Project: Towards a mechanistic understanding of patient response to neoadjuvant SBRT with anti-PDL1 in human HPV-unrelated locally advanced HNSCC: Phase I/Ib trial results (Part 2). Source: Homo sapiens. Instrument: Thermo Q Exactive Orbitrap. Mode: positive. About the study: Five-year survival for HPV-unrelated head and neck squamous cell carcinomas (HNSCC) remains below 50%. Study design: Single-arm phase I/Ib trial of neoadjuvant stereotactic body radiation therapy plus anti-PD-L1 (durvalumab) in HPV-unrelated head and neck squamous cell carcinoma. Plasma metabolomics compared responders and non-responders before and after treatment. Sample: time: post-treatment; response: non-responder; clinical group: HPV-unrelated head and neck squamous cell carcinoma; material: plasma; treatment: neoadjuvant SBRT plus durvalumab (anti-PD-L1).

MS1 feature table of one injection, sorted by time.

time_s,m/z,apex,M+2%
249,191.993,1.2e5,-
249,230.982,1.1e5,-
249,277.965,8.8e4,-
249,324.882,7.3e4,-
249,383.982,6.3e4,-
249,315.929,6.3e4,-
249,94.065,5.6e4,-
249,302.896,5.4e4,-
249,209.946,5.0e4,-
249,219.951,4.3e4,-
249,275.938,4.2e4,-
250,121.971,7.4e4,-
250,181.033,6.3e4,-
250,109.515,4.2e4,-
251,194.096,3.9e4,-
252,187.960,4.3e4,-
252,68.993,1.7e5,-
252,191.996,5.8e4,-
252,190.050,5.5e4,-
252,378.041,3.4e4,-
253,308.887,4.6e4,-
253,113.007,3.8e4,-
253,132.035,1.4e5,-
253,221.977,5.4e4,-
253,149.060,3.6e4,-
254,183.985,8.6e4,-
254,237.954,5.9e4,-
254,270.900,3.9e4,-
254,137.998,2.8e4,-
254,112.520,3.1e5,-
254,91.507,5.5e4,-
254,357.008,5.4e4,-
254,101.011,3.7e4,-
254,153.033,3.4e4,-
254,118.065,3.3e4,-
254,206.988,3.0e4,-
254,135.084,3.0e4,-
254,115.016,2.8e4,-
254,116.107,3.4e4,-
255,354.285,4.8e4,-
256,114.055,3.0e4,-
256,129.959,2.6e4,-
256,191.001,3.6e4,-
256,355.011,8.4e4,-
256,144.066,3.0e4,-
257,202.973,3.5e4,-
257,94.065,3.2e4,-
258,181.993,5.1e4,-
258,143.070,2.7e4,-
258,98.016,3.2e4,-
259,129.979,3.5e4,-
259,212.003,3.7e4,-
259,126.055,2.9e4,-
259,157.994,1.0e5,-
259,157.974,3.6e4,-
260,389.988,3.3e4,-
260,69.070,2.6e4,-
260,122.060,3.5e4,-
260,235.169,2.9e4,-
260,136.022,2.8e4,-
260,241.998,3.3e4,-
260,359.007,3.0e4,-
260,99.080,2.9e4,-
260,290.912,2.9e4,-
262,378.041,2.7e4,-
262,101.011,4.7e4,-
262,332.917,2.8e4,-
262,124.039,2.4e4,-
263,81.053,2.7e4,-
263,97.040,2.7e4,-
264,215.979,4.8e4,-
264,133.530,3.9e4,-
264,167.982,3.5e4,-
264,135.925,3.3e4,-
264,135.117,2.7e4,-
264,204.989,2.5e4,-
264,144.138,2.5e4,-
264,212.003,3.3e4,-
264,211.136,3.2e4,-
264,116.082,3.1e4,-
264,215.010,2.5e4,-
264,112.520,1.5e5,-
264,128.118,6.3e4,-
264,224.128,3.7e4,-
264,296.863,3.6e4,-
264,297.897,3.6e4,-
264,142.123,3.1e4,-
264,250.941,3.0e4,-
264,153.033,2.9e4,-
264,117.102,2.7e4,-
264,389.988,2.7e4,-
264,152.071,2.4e4,-
264,138.055,2.4e4,-
265,86.084,3.4e4,-
265,142.098,3.1e4,-
265,136.022,2.6e4,-
266,163.075,3.3e4,-
266,117.028,2.7e4,-
266,105.520,2.6e4,-
266,151.076,2.5e4,-
266,118.065,2.5e4,-
267,157.994,5.6e4,-
267,191.001,3.1e4,-
267,159.986,2.0e4,-
267,94.065,2.8e4,-
267,207.985,2.1e4,-
267,118.028,3.1e4,-
267,135.080,2.9e4,-
267,127.087,2.3e4,-
268,113.518,3.0e4,-
268,252.943,3.0e4,-
268,101.096,2.7e4,-
268,363.036,2.6e4,-
268,185.154,2.4e4,-
268,123.080,2.4e4,-
268,166.980,2.0e4,-
268,110.522,2.5e5,-
268,112.520,1.1e5,-
269,187.931,2.9e4,-
269,281.922,2.9e4,-
269,135.102,2.7e4,-
269,138.055,2.6e4,-
269,117.935,2.3e4,-
269,103.095,2.3e4,-
269,144.102,2.0e4,-
269,135.926,3.3e4,-
269,113.107,2.4e4,-
270,225.987,3.2e4,-
271,110.522,2.3e5,-
271,112.520,1.0e5,-
271,202.974,3.1e4,-
271,173.117,2.3e4,-
271,101.012,4.5e4,-
272,107.019,3.1e4,-
272,111.080,2.2e4,-
272,88.004,2.5e4,-
272,102.508,3.5e4,-
272,135.117,3.3e4,-
272,91.050,3.1e4,-
272,105.520,2.8e4,-
272,133.097,2.7e4,-
272,85.028,2.7e4,-
272,69.070,2.6e4,-
272,142.086,2.5e4,-
272,187.981,2.0e4,-
273,123.117,2.7e4,-
273,172.996,2.4e4,-
274,183.985,2.9e4,-
274,99.014,1.4e5,-
274,110.522,1.4e5,-
274,296.863,2.0e4,-
275,126.055,2.7e4,-
275,118.527,2.3e4,-
275,101.096,2.2e4,-
275,217.959,2.2e4,-
275,112.520,9.3e4,-
275,142.123,2.7e4,-
275,148.933,2.4e4,-
276,110.522,1.4e5,-
276,117.935,2.2e4,-
276,94.065,3.1e4,-
276,97.040,2.5e4,-
276,125.060,2.1e4,-
276,101.011,3.8e4,-
276,112.076,2.3e4,-
276,135.117,2.2e4,-
277,185.154,2.4e4,-
277,99.014,1.2e5,-
277,109.022,1.1e5,-
277,187.959,2.6e4,-
277,227.200,2.5e4,-
278,285.909,2.3e4,-
278,110.009,2.3e4,-
278,170.949,2.7e4,-
278,219.967,2.4e4,-
278,342.015,2.4e4,-
278,183.138,2.1e4,-
279,119.014,2.8e4,-
279,152.071,2.8e4,-
279,287.888,2.4e4,-
279,120.965,2.3e4,-
279,138.055,2.3e4,-
279,129.054,2.2e4,-
279,173.956,2.0e4,-
279,173.960,2.8e4,-
279,159.006,2.4e4,-
280,213.185,2.3e4,-
281,99.014,1.1e5,-
281,129.091,2.5e4,-
281,173.977,2.4e4,-
282,109.022,1.0e5,-
282,157.994,3.8e4,-
282,118.028,2.9e4,-
282,153.033,2.6e4,-
282,287.980,2.3e4,-
282,134.045,2.3e4,-
282,173.117,2.3e4,-
282,307.083,2.2e4,-
282,289.889,2.2e4,-
282,70.492,2.1e4,-
282,124.039,3.3e4,-
282,166.004,2.3e4,-
282,192.990,2.2e4,-
282,227.200,2.1e4,-
282,155.070,2.7e4,-
282,113.107,2.4e4,-
282,79.996,2.3e4,-
283,324.883,3.4e4,-
283,281.922,2.8e4,-
283,193.034,2.3e4,-
283,115.039,2.4e4,-
284,326.937,2.3e4,-
284,139.039,2.2e4,-
284,193.122,2.2e4,-
284,110.009,2.2e4,-
284,112.520,8.6e4,-
284,159.006,2.6e4,-
284,101.096,2.6e4,-
284,201.991,2.5e4,-
284,217.959,2.4e4,-
284,250.147,2.3e4,-
284,173.960,2.3e4,-
284,221.994,2.1e4,-
285,102.508,2.5e4,-
286,112.519,7.2e4,-
286,183.138,2.3e4,-
287,125.964,5.7e4,-
287,118.527,3.2e4,-
287,155.933,2.6e4,-
287,148.933,2.5e4,-
287,207.985,2.3e4,-
287,112.520,7.9e4,-
287,323.885,3.4e4,-
287,181.122,3.0e4,-
287,173.960,2.9e4,-
287,325.220,2.8e4,-
287,152.071,2.7e4,-
287,129.054,2.5e4,-
287,241.216,2.0e4,-
288,99.014,1.0e5,-
288,204.989,3.1e4,-
288,123.117,2.7e4,-
288,135.102,2.6e4,-
288,111.080,2.4e4,-
288,165.091,2.4e4,-
288,75.935,2.0e4,-
288,136.022,2.0e4,-
288,106.050,1.9e4,-
288,276.896,2.5e4,-
288,106.520,2.3e4,-
289,296.863,2.3e4,-
289,110.522,1.0e5,-
289,70.492,2.7e4,-
290,126.055,2.3e4,-
291,120.965,2.1e4,-
291,112.076,2.4e4,-
291,294.863,2.4e4,-
291,252.943,2.3e4,-
291,142.098,2.2e4,-
292,152.071,2.8e4,-
292,99.092,2.4e4,-
292,342.015,2.3e4,-
292,115.039,2.2e4,-
292,205.045,2.4e4,-
294,326.937,1.9e4,-
295,107.019,2.1e4,-
295,136.022,1.9e4,-
295,304.891,2.6e4,-
295,130.123,2.4e4,-
295,241.216,2.4e4,-
295,170.949,2.3e4,-
295,188.997,2.2e4,-
295,75.935,2.2e4,-
296,125.964,4.7e4,-
296,276.896,2.7e4,-
296,200.991,2.5e4,-
296,88.004,2.5e4,-
296,86.084,2.4e4,-
296,164.995,2.1e4,-
296,99.014,8.4e4,-
296,157.097,2.3e4,-
296,126.091,2.2e4,-
296,134.081,1.9e4,-
296,267.901,2.1e4,-
298,193.999,2.1e4,-
